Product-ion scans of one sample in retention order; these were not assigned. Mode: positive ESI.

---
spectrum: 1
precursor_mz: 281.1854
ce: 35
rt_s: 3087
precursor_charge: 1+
mz_values: [201.2629, 202.1611, 219.2878, 234.3382, 235.1558, 236.2763]
intensity_values: [2, 16, 3, 9, 100, 9]

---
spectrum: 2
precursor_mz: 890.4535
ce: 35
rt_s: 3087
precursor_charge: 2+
mz_values: [675.3665, 775.5468, 794.4136, 824.8780, 833.1755, 872.5594, 929.6622, 986.6184, 1087.7195, 1492.4989]
intensity_values: [46, 18, 86, 14, 75, 17, 80, 100, 38, 26]

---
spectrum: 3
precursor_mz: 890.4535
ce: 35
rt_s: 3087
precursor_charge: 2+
mz_values: [675.2432, 693.2262, 794.3032, 825.2101, 833.2485, 929.6272, 986.6905, 987.7176, 1087.6099, 1492.5771]
intensity_values: [40, 18, 77, 25, 92, 89, 100, 22, 45, 25]

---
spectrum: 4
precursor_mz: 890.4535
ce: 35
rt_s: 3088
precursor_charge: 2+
mz_values: [675.1583, 794.4725, 795.5012, 833.2022, 834.2285, 929.4803, 930.5994, 986.5677, 987.5760, 1088.7196]
intensity_values: [50, 70, 40, 45, 48, 55, 59, 85, 100, 37]

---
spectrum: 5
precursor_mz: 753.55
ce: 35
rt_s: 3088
mz_values: [519.2716, 574.0936, 660.9606, 668.2474, 699.0399, 710.1423, 718.2322, 719.1011, 729.5600, 739.8126]
intensity_values: [33, 34, 42, 37, 56, 100, 56, 34, 35, 100]

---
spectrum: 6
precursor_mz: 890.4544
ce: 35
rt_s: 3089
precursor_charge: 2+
mz_values: [675.2795, 693.1076, 794.3208, 825.0124, 833.2564, 929.5820, 986.6184, 987.5691, 1087.6715, 1492.5482]
intensity_values: [43, 18, 69, 23, 79, 73, 100, 28, 41, 25]

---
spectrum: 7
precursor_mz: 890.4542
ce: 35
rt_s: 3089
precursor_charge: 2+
mz_values: [675.2086, 794.4297, 816.1115, 824.8475, 833.1744, 872.4036, 929.5457, 986.5439, 1087.6196, 1492.4652]
intensity_values: [34, 71, 15, 14, 62, 16, 71, 100, 36, 30]

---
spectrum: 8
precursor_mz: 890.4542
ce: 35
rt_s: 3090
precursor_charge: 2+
mz_values: [675.2908, 794.3283, 795.3097, 833.3325, 834.3054, 929.5322, 930.6226, 986.5703, 987.6338, 1088.6791]
intensity_values: [49, 85, 40, 72, 48, 80, 92, 84, 100, 55]

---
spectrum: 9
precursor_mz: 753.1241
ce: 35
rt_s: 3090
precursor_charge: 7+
mz_values: [710.2795, 740.4752, 767.5760, 818.1889, 821.5649, 844.0306, 1964.6132, 1968.8512, 1977.7209, 1996.0413]
intensity_values: [3, 2, 2, 3, 3, 3, 5, 3, 100, 2]

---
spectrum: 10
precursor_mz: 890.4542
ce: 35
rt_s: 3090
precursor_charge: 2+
mz_values: [794.2211, 795.2403, 825.9440, 833.1902, 834.2665, 835.4022, 929.5936, 930.6177, 987.6350, 988.5887]
intensity_values: [59, 78, 61, 56, 66, 51, 53, 94, 100, 55]

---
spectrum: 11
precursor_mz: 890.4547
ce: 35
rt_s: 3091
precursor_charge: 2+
mz_values: [675.2333, 693.1909, 794.4146, 824.9483, 833.2872, 929.7018, 986.6016, 1087.7100, 1301.8003, 1492.5245]
intensity_values: [28, 26, 75, 22, 38, 100, 94, 58, 20, 32]

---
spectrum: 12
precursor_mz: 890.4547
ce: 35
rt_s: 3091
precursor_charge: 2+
mz_values: [675.2791, 794.3300, 795.3488, 833.2764, 834.2766, 929.6096, 930.5686, 986.6349, 987.6008, 1087.6473]
intensity_values: [50, 91, 33, 75, 28, 84, 38, 100, 52, 38]

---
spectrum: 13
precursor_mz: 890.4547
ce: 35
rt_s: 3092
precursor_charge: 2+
mz_values: [794.2998, 795.3617, 825.7548, 833.1917, 834.2138, 930.6465, 931.5844, 986.7578, 987.6691, 988.6573]
intensity_values: [77, 79, 63, 55, 97, 85, 52, 56, 92, 100]

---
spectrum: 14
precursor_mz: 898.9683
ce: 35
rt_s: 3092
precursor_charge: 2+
mz_values: [730.4540, 737.1424, 747.0328, 853.2809, 867.2328, 881.3007, 935.9043, 982.6011, 1082.1426, 1103.0037]
intensity_values: [46, 47, 39, 53, 36, 61, 43, 53, 32, 100]

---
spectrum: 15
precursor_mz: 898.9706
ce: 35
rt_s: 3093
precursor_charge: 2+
mz_values: [631.1494, 720.9965, 854.0368, 866.2128, 880.4713, 992.1199, 1013.4045, 1076.7273, 1128.0854, 1705.2103]
intensity_values: [30, 26, 100, 25, 24, 24, 34, 28, 29, 26]

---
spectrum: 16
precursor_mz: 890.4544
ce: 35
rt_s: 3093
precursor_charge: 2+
mz_values: [794.2964, 795.3150, 833.2456, 834.2681, 929.7099, 930.6730, 986.5735, 987.5999, 988.5967, 1088.6776]
intensity_values: [66, 95, 58, 70, 49, 77, 50, 100, 77, 48]

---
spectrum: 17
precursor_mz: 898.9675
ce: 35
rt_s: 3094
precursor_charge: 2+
mz_values: [380.2828, 647.0192, 817.2154, 863.1673, 877.1021, 878.8777, 881.1744, 932.5352, 1116.0150, 1171.2054]
intensity_values: [33, 15, 23, 19, 15, 27, 100, 14, 31, 29]

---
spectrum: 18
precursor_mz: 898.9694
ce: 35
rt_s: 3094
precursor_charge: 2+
mz_values: [364.6685, 776.1230, 848.9700, 862.2459, 873.4962, 880.3416, 881.6369, 943.4061, 1024.0735, 1072.3031]
intensity_values: [56, 98, 43, 40, 34, 55, 34, 42, 100, 28]

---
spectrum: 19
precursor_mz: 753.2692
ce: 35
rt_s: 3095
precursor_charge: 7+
mz_values: [767.3364, 817.8997, 821.4041, 846.5189, 864.4062, 934.1378, 934.7893, 959.0242, 1990.6638, 1996.0940]
intensity_values: [84, 46, 55, 31, 33, 100, 32, 39, 37, 61]

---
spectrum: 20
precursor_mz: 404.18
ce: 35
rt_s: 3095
mz_values: [164.0320, 192.0670, 209.9523, 287.1326, 326.8160, 335.9604, 359.3875, 377.0833, 385.0932, 395.8684]
intensity_values: [69, 100, 56, 43, 25, 50, 57, 30, 49, 61]

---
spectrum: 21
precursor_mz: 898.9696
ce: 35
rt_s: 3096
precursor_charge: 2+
mz_values: [309.2338, 363.3290, 812.5822, 826.1992, 861.1597, 881.5658, 981.2491, 1023.7349, 1083.0786, 1748.1111]
intensity_values: [38, 63, 39, 53, 35, 50, 100, 98, 49, 42]

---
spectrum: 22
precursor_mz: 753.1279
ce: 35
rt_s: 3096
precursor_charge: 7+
mz_values: [767.9647, 821.6609, 846.3361, 864.2415, 934.2803, 1899.1731, 1936.6038, 1975.2811, 1981.7352, 1992.7947]
intensity_values: [31, 41, 32, 39, 60, 43, 56, 41, 40, 100]

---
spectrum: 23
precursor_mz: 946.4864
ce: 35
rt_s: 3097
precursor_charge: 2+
mz_values: [492.4513, 775.3958, 892.3228, 1000.6343, 1001.6143, 1099.6520, 1299.8263, 1400.5043, 1604.3231, 1604.9590]
intensity_values: [10, 42, 100, 91, 19, 17, 9, 12, 17, 11]

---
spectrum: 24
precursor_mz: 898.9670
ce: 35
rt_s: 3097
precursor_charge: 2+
mz_values: [733.7929, 836.5558, 852.9111, 879.1180, 881.3826, 887.7579, 929.5730, 980.2261, 1003.9738, 1022.6790]
intensity_values: [77, 30, 100, 77, 87, 71, 34, 34, 82, 53]

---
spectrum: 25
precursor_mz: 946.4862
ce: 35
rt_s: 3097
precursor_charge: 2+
mz_values: [775.5108, 793.1613, 880.8956, 891.0776, 892.3368, 914.6469, 1000.6320, 1299.9117, 1400.3711, 1604.6588]
intensity_values: [23, 12, 11, 13, 83, 10, 100, 11, 11, 23]

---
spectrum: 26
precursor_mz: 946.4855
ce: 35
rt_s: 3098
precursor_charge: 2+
mz_values: [775.3934, 892.3222, 893.4171, 1000.5760, 1099.6947, 1117.4314, 1299.7083, 1400.4486, 1604.2374, 1604.9442]
intensity_values: [53, 100, 10, 96, 13, 12, 11, 17, 9, 8]

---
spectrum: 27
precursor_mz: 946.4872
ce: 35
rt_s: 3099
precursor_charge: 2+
mz_values: [575.2610, 775.3718, 830.5139, 892.2382, 1000.5830, 1117.2644, 1141.8293, 1400.6685, 1844.6080, 1862.4376]
intensity_values: [9, 27, 9, 60, 41, 14, 10, 10, 100, 11]

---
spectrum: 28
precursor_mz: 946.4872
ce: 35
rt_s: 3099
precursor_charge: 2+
mz_values: [775.4019, 776.5728, 793.2372, 892.3269, 893.3226, 1000.5620, 1001.6829, 1401.5486, 1605.5243, 1873.0651]
intensity_values: [43, 35, 15, 100, 84, 79, 88, 22, 21, 28]

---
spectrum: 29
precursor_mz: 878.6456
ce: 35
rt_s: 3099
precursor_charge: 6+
mz_values: [718.2705, 818.4018, 846.4034, 934.2827, 959.0642, 1012.5416, 1026.3611, 1942.0033, 1949.2921, 1961.6588]
intensity_values: [15, 7, 11, 52, 100, 9, 27, 25, 45, 37]

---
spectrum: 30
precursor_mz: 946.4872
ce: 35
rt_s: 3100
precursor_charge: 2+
mz_values: [775.3519, 776.3754, 882.0542, 892.2806, 893.3558, 894.3602, 1000.6264, 1001.5845, 1002.6594, 1606.7018]
intensity_values: [38, 34, 15, 65, 100, 46, 37, 84, 50, 16]

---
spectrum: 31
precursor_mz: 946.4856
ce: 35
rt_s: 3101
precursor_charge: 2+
mz_values: [492.4164, 775.4062, 793.1243, 830.5330, 892.3080, 1000.6047, 1099.7371, 1117.5901, 1400.6061, 1604.6250]
intensity_values: [7, 35, 10, 9, 100, 88, 15, 7, 14, 17]

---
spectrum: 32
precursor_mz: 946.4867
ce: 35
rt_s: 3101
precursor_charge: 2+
mz_values: [775.4684, 793.1595, 891.7150, 892.3345, 1000.5803, 1099.7345, 1117.3408, 1400.4373, 1604.1678, 1604.8561]
intensity_values: [44, 10, 11, 74, 100, 15, 22, 21, 12, 10]

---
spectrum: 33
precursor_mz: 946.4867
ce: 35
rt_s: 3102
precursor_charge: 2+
mz_values: [775.4179, 776.4768, 892.3417, 893.3790, 1000.5848, 1001.6412, 1099.6521, 1117.3417, 1401.6133, 1605.7301]
intensity_values: [49, 28, 100, 81, 80, 78, 13, 13, 14, 12]

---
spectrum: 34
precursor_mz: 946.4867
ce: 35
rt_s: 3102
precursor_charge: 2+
mz_values: [775.4626, 776.4155, 892.3929, 893.3599, 894.4619, 1000.7076, 1001.7258, 1002.6303, 1118.1674, 1606.7611]
intensity_values: [45, 51, 75, 79, 36, 54, 100, 51, 29, 37]

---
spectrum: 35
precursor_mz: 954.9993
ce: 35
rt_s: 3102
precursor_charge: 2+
mz_values: [700.2720, 842.5228, 862.5620, 1015.7258, 1050.2263, 1170.4071, 1194.2124, 1765.3414, 1826.8270, 1908.3025]
intensity_values: [24, 22, 35, 32, 23, 33, 16, 37, 36, 100]

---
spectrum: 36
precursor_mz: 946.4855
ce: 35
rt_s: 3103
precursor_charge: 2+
mz_values: [775.4042, 776.4938, 892.3109, 893.4536, 1000.6159, 1001.6350, 1099.6031, 1117.3120, 1400.5585, 1605.4944]
intensity_values: [49, 14, 100, 44, 88, 39, 11, 16, 13, 12]

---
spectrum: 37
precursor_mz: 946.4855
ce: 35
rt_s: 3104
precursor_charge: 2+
mz_values: [775.3046, 776.4131, 777.4348, 892.3250, 893.3692, 894.3391, 1000.6306, 1001.5835, 1002.7031, 1606.6346]
intensity_values: [62, 59, 28, 96, 100, 60, 71, 98, 59, 30]

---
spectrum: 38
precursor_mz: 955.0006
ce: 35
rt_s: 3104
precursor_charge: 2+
mz_values: [612.9181, 813.0051, 894.8734, 909.5047, 917.4005, 940.5020, 994.7348, 1146.9514, 1890.9149, 1894.8552]
intensity_values: [16, 37, 42, 20, 27, 63, 27, 15, 100, 37]

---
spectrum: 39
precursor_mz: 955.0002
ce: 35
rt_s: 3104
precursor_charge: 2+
mz_values: [894.3030, 921.0628, 922.3481, 937.0840, 1006.8281, 1113.6787, 1289.7543, 1355.5331, 1747.0208, 1905.0328]
intensity_values: [74, 64, 65, 72, 64, 89, 94, 100, 85, 98]

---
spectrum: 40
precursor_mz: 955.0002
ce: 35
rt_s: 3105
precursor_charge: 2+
mz_values: [799.5293, 845.2655, 899.9100, 937.8303, 1078.1395, 1151.8215, 1169.0981, 1233.7119, 1895.8610, 1906.4828]
intensity_values: [27, 22, 20, 28, 23, 22, 24, 45, 27, 100]

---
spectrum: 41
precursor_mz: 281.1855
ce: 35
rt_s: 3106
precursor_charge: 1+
mz_values: [201.2228, 218.2649, 234.1571, 235.2266]
intensity_values: [16, 3, 100, 10]

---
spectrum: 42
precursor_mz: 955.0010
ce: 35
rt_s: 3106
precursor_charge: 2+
mz_values: [759.1612, 805.4476, 863.1803, 976.9106, 995.8599, 997.4529, 1113.1282, 1852.6644, 1870.6599, 1874.6906]
intensity_values: [15, 12, 22, 15, 12, 12, 9, 100, 11, 16]

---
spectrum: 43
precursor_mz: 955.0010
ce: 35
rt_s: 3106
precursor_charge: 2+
mz_values: [718.8079, 856.3968, 900.3427, 922.4453, 936.9645, 1065.4531, 1081.8762, 1740.2782, 1792.0891, 1827.8361]
intensity_values: [33, 48, 34, 46, 34, 100, 36, 43, 63, 49]

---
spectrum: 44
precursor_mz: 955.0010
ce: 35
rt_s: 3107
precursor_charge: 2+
mz_values: [793.3037, 801.7923, 894.5582, 914.3953, 1151.8889, 1234.4832, 1734.8718, 1861.8234, 1877.4669, 1898.8176]
intensity_values: [37, 26, 37, 29, 60, 25, 38, 100, 85, 65]

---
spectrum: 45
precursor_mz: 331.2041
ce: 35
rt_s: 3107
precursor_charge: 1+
mz_values: [178.1560, 210.1858, 225.1961, 242.0469, 279.2042, 281.7911, 285.1042, 296.0442, 313.2516, 314.2560]
intensity_values: [3, 100, 2, 4, 2, 2, 3, 2, 4, 22]

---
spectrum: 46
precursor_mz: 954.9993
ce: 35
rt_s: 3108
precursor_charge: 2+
mz_values: [702.4992, 925.6989, 927.6818, 931.5205, 1088.5444, 1097.2629, 1104.0166, 1383.2455, 1868.2924, 1902.0121]
intensity_values: [9, 20, 31, 11, 16, 19, 14, 9, 47, 100]

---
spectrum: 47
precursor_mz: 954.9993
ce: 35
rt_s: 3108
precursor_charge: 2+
mz_values: [816.6977, 825.6324, 850.8207, 894.4268, 1086.8818, 1140.4916, 1150.1775, 1325.8800, 1877.9459, 1897.5247]
intensity_values: [60, 57, 86, 100, 55, 53, 66, 47, 99, 48]

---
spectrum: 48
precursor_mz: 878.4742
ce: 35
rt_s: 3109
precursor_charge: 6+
mz_values: [818.0703, 934.1811, 958.8720, 979.5718, 1022.1512, 1026.5505, 1976.3424, 1981.3956, 1990.8378, 1993.8180]
intensity_values: [12, 59, 100, 9, 9, 27, 37, 39, 36, 38]

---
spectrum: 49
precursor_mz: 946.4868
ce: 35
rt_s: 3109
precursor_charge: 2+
mz_values: [776.3224, 892.3435, 893.3450, 894.2432, 1001.5867, 1002.6213, 1003.6445, 1606.5312, 1607.5458, 1799.5099]
intensity_values: [45, 52, 100, 90, 88, 76, 39, 45, 38, 34]

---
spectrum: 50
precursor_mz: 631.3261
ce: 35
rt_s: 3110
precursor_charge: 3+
mz_values: [388.0485, 500.9161, 599.2792, 698.8694, 700.9921, 743.4591, 793.1052, 892.3151, 893.2163, 949.3755]
intensity_values: [16, 51, 13, 11, 21, 26, 22, 100, 20, 14]

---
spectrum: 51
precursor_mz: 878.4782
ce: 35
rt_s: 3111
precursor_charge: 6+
mz_values: [818.1101, 893.8766, 909.6698, 933.9556, 934.5801, 959.0036, 1012.0276, 1026.4939, 1941.8917, 1977.6500]
intensity_values: [12, 13, 17, 46, 15, 100, 24, 56, 14, 12]

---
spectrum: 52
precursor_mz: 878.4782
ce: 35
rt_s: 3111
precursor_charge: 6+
mz_values: [717.9435, 901.6987, 934.0309, 934.6430, 958.7560, 1012.2263, 1026.4036, 1943.1744, 1985.6635, 1994.7184]
intensity_values: [16, 23, 40, 21, 100, 14, 56, 18, 14, 63]

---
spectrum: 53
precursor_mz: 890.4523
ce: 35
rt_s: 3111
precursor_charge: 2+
mz_values: [592.8395, 675.3249, 794.3770, 816.4316, 833.3606, 929.7243, 962.9090, 986.6118, 1200.4077, 1769.8907]
intensity_values: [23, 27, 58, 29, 61, 87, 68, 100, 24, 24]

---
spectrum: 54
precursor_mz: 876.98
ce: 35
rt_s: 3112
mz_values: [684.8105, 797.5966, 798.6343, 805.0688, 814.0770, 833.4198, 834.1725, 835.5071, 854.1119, 855.7094]
intensity_values: [49, 59, 51, 100, 51, 50, 54, 48, 66, 90]

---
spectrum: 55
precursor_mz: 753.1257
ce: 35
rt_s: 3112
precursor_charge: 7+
mz_values: [818.2366, 821.5423, 886.8481, 934.5952, 958.9634, 1871.8153, 1927.9459, 1946.6451, 1958.6257, 1988.4625]
intensity_values: [78, 94, 68, 71, 61, 45, 82, 64, 47, 100]

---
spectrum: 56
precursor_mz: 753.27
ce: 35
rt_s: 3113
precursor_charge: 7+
mz_values: [817.7411, 844.0861, 864.3522, 934.3616, 1883.3475, 1976.1752, 1981.9413, 1987.7733, 1997.4338, 1998.6779]
intensity_values: [28, 17, 20, 25, 25, 15, 44, 41, 100, 25]

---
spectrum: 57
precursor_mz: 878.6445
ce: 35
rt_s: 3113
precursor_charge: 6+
mz_values: [746.5440, 919.8934, 934.1849, 958.9034, 1012.2955, 1026.3613, 1872.8920, 1946.4230, 1947.4568, 1990.2992]
intensity_values: [17, 29, 70, 95, 22, 16, 36, 100, 21, 15]

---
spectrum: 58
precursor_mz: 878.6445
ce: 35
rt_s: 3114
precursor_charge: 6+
mz_values: [846.5643, 934.3817, 959.0574, 1012.3269, 1026.6840, 1871.8702, 1926.5267, 1931.8967, 1967.7556, 1993.6854]
intensity_values: [13, 56, 100, 9, 18, 16, 10, 13, 80, 19]

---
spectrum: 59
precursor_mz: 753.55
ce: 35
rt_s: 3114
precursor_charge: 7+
mz_values: [698.9368, 739.7240, 800.4874, 818.2761, 821.4542, 886.8569, 934.1080, 958.7440, 1943.7449, 1966.1073]
intensity_values: [19, 19, 32, 35, 43, 20, 41, 29, 100, 30]

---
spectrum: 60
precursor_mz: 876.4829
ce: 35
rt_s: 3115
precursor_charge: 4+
mz_values: [854.8384, 947.9991, 976.4075, 977.4062, 1012.0336, 1020.5746, 1027.0491, 1925.4246, 1971.6998, 1973.2970]
intensity_values: [18, 27, 34, 22, 48, 22, 16, 100, 23, 21]

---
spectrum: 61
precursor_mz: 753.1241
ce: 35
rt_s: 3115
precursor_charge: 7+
mz_values: [768.4034, 817.8977, 821.5458, 846.8356, 886.9568, 934.4828, 959.1328, 1877.1466, 1967.1584, 1972.5978]
intensity_values: [7, 7, 11, 12, 9, 14, 9, 22, 6, 100]

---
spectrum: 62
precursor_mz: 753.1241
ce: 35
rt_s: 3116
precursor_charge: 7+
mz_values: [800.4438, 818.0156, 821.7299, 846.4570, 864.2177, 905.3008, 1881.1903, 1933.4518, 1971.7390, 1983.8053]
intensity_values: [28, 29, 48, 26, 26, 37, 31, 31, 39, 100]

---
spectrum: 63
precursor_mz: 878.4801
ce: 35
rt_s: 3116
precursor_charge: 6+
mz_values: [787.3181, 927.6187, 934.1824, 958.8073, 1005.2215, 1026.3560, 1969.8588, 1972.6910, 1990.6462, 1998.3020]
intensity_values: [18, 29, 45, 61, 18, 57, 100, 41, 22, 21]

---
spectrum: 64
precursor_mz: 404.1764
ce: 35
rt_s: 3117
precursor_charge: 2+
mz_values: [342.1316, 359.2198, 360.3014, 365.4408, 374.2480, 395.1583, 395.8919, 448.4994, 449.3335, 466.2637]
intensity_values: [31, 54, 28, 35, 41, 34, 25, 30, 100, 65]

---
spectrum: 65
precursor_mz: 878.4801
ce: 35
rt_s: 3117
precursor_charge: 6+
mz_values: [864.2853, 923.8394, 934.0298, 934.7114, 958.8659, 1026.3828, 1914.6647, 1936.7299, 1942.8563, 1989.6477]
intensity_values: [16, 12, 26, 14, 48, 12, 11, 100, 22, 17]

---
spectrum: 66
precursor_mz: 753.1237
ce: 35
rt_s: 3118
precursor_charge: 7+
mz_values: [713.1202, 740.3128, 767.4767, 818.0872, 821.3311, 846.3201, 864.1710, 933.7961, 934.5005, 1856.4856]
intensity_values: [32, 46, 59, 60, 100, 43, 42, 34, 32, 67]

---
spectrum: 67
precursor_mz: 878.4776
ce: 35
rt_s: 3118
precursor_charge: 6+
mz_values: [718.0217, 846.2458, 933.8939, 934.5018, 958.9328, 1026.5071, 1935.8207, 1949.7279, 1980.3440, 1984.7482]
intensity_values: [17, 20, 25, 21, 97, 18, 35, 100, 19, 62]

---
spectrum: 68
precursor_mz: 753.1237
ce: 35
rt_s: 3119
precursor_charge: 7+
mz_values: [574.0019, 739.7592, 768.1106, 796.0591, 818.1522, 821.4234, 933.9304, 959.0054, 1963.8051, 1992.3466]
intensity_values: [18, 16, 37, 22, 38, 50, 34, 15, 100, 39]

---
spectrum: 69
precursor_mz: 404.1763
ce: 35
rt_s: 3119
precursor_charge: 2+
mz_values: [342.0211, 359.0854, 374.5977, 395.3559, 395.9746, 449.3242, 450.3823, 466.1228, 467.3598, 670.4727]
intensity_values: [32, 87, 43, 73, 33, 100, 36, 45, 33, 39]

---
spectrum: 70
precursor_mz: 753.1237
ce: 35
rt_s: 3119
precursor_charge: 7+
mz_values: [800.3512, 817.9015, 821.5282, 844.3030, 846.3567, 887.2946, 934.1894, 1774.0956, 1989.6725, 1994.1708]
intensity_values: [63, 34, 100, 27, 34, 30, 54, 29, 76, 36]

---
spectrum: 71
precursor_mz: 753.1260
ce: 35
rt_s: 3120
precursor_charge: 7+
mz_values: [709.9682, 768.3556, 796.0319, 800.3320, 821.0590, 821.6906, 934.2868, 1958.2356, 1964.2103, 1975.7386]
intensity_values: [48, 36, 33, 50, 44, 100, 92, 43, 67, 60]

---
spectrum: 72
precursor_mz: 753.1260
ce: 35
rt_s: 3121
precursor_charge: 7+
mz_values: [767.3560, 795.9596, 817.7935, 821.4373, 934.0857, 1862.9724, 1899.9391, 1970.3558, 1977.0997, 1989.3636]
intensity_values: [9, 4, 7, 20, 6, 3, 3, 100, 3, 5]

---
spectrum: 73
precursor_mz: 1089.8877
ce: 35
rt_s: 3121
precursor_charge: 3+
mz_values: [1063.6692, 1071.5791, 1860.1583, 1926.0177, 1964.5336, 1976.4963, 1992.9822, 1993.8094, 1994.4606, 1997.3425]
intensity_values: [32, 18, 100, 19, 59, 16, 42, 82, 17, 96]

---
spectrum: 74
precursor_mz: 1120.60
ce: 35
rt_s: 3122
mz_values: [462.3332, 862.7104, 866.4556, 933.4746, 990.3550, 1043.3706, 1045.4670, 1085.5081, 1092.9930, 1102.7845]
intensity_values: [29, 12, 10, 35, 10, 46, 89, 37, 100, 10]

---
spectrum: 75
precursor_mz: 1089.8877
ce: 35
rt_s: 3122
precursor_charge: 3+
mz_values: [999.0330, 1064.0364, 1722.9576, 1877.9637, 1906.1088, 1927.1506, 1959.5868, 1973.8324, 1979.1588, 1993.7004]
intensity_values: [17, 100, 14, 19, 27, 15, 13, 49, 78, 21]

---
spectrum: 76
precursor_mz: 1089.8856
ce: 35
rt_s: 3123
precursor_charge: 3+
mz_values: [1063.6359, 1127.9199, 1484.2480, 1860.2147, 1862.4698, 1867.4613, 1935.1176, 1964.2878, 1973.3157, 1974.8439]
intensity_values: [23, 13, 16, 32, 24, 20, 22, 55, 26, 100]

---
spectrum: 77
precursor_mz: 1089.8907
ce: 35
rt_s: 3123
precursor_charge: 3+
mz_values: [1035.8258, 1063.6960, 1285.6218, 1920.8068, 1966.0266, 1978.1791, 1980.0997, 1987.1063, 1997.2795, 1999.5287]
intensity_values: [10, 23, 13, 9, 16, 100, 8, 65, 93, 10]

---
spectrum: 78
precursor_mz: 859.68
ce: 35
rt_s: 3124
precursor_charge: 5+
mz_values: [895.4691, 914.6259, 915.5920, 937.9016, 938.5096, 939.3891, 975.9016, 1220.5148, 1910.7961, 1941.8888]
intensity_values: [20, 100, 25, 20, 59, 21, 37, 17, 40, 50]

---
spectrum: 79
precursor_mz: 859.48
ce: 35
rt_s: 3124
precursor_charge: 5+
mz_values: [841.1909, 843.4451, 895.2433, 896.2411, 914.5727, 915.3264, 938.3984, 1835.3743, 1989.5363, 1996.6847]
intensity_values: [18, 14, 22, 13, 53, 16, 83, 58, 21, 100]

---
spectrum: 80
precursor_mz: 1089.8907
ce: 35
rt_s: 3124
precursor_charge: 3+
mz_values: [1058.1349, 1063.9355, 1124.6200, 1179.6355, 1261.6735, 1791.4158, 1910.5740, 1970.0022, 1972.5355, 1990.7620]
intensity_values: [91, 100, 30, 37, 39, 27, 56, 88, 31, 92]

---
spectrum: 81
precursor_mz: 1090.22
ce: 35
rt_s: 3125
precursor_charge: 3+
mz_values: [1060.6199, 1063.6855, 1124.2617, 1191.3685, 1278.5535, 1876.1666, 1931.3019, 1958.5836, 1963.9886, 1966.9354]
intensity_values: [9, 26, 16, 22, 10, 24, 9, 23, 100, 14]

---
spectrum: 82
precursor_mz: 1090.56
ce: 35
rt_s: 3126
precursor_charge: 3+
mz_values: [1055.7722, 1063.5740, 1064.2483, 1824.3422, 1926.9420, 1932.0739, 1937.1908, 1966.9900, 1994.9454, 1996.4037]
intensity_values: [22, 100, 49, 35, 36, 68, 42, 64, 25, 73]

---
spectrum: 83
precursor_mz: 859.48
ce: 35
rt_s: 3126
mz_values: [548.8036, 627.6038, 741.1068, 768.0876, 776.7239, 788.8091, 796.3664, 811.1816, 813.6756, 841.4854]
intensity_values: [58, 38, 100, 44, 38, 20, 23, 33, 31, 58]

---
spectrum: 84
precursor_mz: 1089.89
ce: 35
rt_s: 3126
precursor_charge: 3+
mz_values: [1195.2328, 1864.9548, 1891.3107, 1919.0466, 1930.5930, 1960.7430, 1986.6550, 1990.0143, 1993.0875, 1998.8160]
intensity_values: [38, 24, 90, 45, 72, 100, 96, 26, 25, 85]

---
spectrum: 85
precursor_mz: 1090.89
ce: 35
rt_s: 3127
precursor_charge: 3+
mz_values: [1064.1261, 1846.8322, 1857.6632, 1861.5804, 1893.8568, 1944.1798, 1947.4061, 1958.6760, 1962.3497, 1981.1617]
intensity_values: [53, 63, 33, 22, 17, 20, 100, 19, 50, 42]

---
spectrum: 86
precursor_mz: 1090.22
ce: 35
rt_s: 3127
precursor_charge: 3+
mz_values: [1063.5760, 1794.3396, 1825.5168, 1879.0808, 1912.3739, 1931.9879, 1967.1088, 1969.4528, 1982.8431, 1985.1222]
intensity_values: [12, 30, 100, 15, 26, 15, 12, 28, 21, 27]

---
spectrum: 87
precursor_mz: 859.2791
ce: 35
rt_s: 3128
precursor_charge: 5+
mz_values: [776.7217, 823.1846, 895.5109, 908.5532, 914.6379, 938.3291, 963.1136, 976.2217, 1919.2130, 1981.6360]
intensity_values: [20, 28, 25, 26, 55, 77, 33, 58, 61, 100]

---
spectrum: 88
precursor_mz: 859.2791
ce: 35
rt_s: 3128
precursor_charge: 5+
mz_values: [914.3052, 915.0578, 938.2686, 939.1959, 963.7165, 975.9626, 1367.3983, 1922.3546, 1934.2162, 1995.7137]
intensity_values: [17, 63, 100, 20, 30, 28, 19, 25, 60, 22]

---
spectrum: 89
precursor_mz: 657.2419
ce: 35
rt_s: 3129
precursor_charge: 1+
mz_values: [355.1164, 380.1239, 492.2708, 520.1871, 559.5155, 615.5647, 621.0585, 639.3548, 646.0259]
intensity_values: [9, 3, 7, 100, 1, 2, 2, 3, 2]

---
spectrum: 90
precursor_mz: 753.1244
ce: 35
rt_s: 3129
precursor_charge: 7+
mz_values: [710.3898, 717.9252, 735.9545, 818.1020, 821.5253, 846.8962, 934.1691, 959.0240, 1979.3949, 1981.4474]
intensity_values: [5, 5, 7, 13, 8, 6, 13, 9, 100, 6]

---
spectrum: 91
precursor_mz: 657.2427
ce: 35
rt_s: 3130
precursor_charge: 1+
mz_values: [217.0894, 355.2067, 380.1249, 492.1542, 520.2236, 638.6870, 639.4620]
intensity_values: [1, 12, 3, 15, 100, 1, 2]

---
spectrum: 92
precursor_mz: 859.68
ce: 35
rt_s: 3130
mz_values: [684.5394, 740.9352, 776.7416, 777.5080, 813.9288, 820.1594, 820.9222, 822.5761, 823.5385, 843.5489]
intensity_values: [49, 53, 47, 49, 38, 100, 43, 61, 48, 57]

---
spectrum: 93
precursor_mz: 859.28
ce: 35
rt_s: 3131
mz_values: [444.1032, 610.9814, 741.0084, 796.2061, 820.7609, 821.7867, 829.8820, 833.8422, 841.4882, 843.9651]
intensity_values: [71, 49, 100, 68, 69, 81, 53, 80, 51, 57]

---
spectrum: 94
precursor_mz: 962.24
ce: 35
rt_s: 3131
mz_values: [460.5361, 645.2712, 654.7946, 720.3667, 744.3391, 826.1193, 873.6199, 926.1025, 943.9470, 950.8037]
intensity_values: [44, 66, 40, 38, 53, 88, 73, 76, 100, 82]

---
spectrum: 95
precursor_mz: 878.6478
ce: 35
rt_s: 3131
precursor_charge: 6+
mz_values: [821.6545, 934.2449, 958.9995, 1012.1646, 1026.5066, 1057.8751, 1894.0417, 1965.6364, 1971.9729, 1988.6337]
intensity_values: [13, 56, 100, 14, 15, 13, 24, 20, 18, 17]

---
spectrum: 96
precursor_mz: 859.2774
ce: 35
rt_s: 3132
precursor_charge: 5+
mz_values: [822.8792, 895.3722, 914.6776, 916.8752, 926.1335, 938.1809, 963.2523, 1898.7921, 1930.3021, 1971.7557]
intensity_values: [18, 16, 100, 18, 16, 82, 22, 25, 61, 28]

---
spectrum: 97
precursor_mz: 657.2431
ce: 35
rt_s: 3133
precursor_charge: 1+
mz_values: [355.0776, 380.2210, 492.1833, 520.2258, 639.3712]
intensity_values: [7, 7, 14, 100, 4]

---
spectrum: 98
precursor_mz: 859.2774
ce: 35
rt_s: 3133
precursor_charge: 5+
mz_values: [843.5518, 914.2896, 914.8935, 938.1062, 938.9546, 963.2912, 976.0974, 1856.5228, 1923.8142, 1969.6687]
intensity_values: [32, 59, 100, 68, 47, 36, 28, 47, 67, 28]

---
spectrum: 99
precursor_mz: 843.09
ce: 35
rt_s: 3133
mz_values: [483.2546, 620.6042, 644.6222, 650.6312, 724.1469, 738.0558, 789.9485, 798.5064, 799.6403, 824.7150]
intensity_values: [38, 43, 60, 67, 75, 100, 46, 50, 60, 53]

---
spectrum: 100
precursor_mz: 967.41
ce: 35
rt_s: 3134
mz_values: [508.8477, 594.1325, 660.0447, 749.4271, 798.2142, 847.7814, 883.7775, 927.2916, 931.7699, 937.6017]
intensity_values: [22, 23, 25, 57, 25, 30, 17, 21, 100, 21]

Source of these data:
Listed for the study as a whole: food metagenome, blank sample
Acquired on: LTQ-FT (Thermo Fisher Scientific)
Sample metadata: food: Pork sausage Vienna; organism: food metagenome
Data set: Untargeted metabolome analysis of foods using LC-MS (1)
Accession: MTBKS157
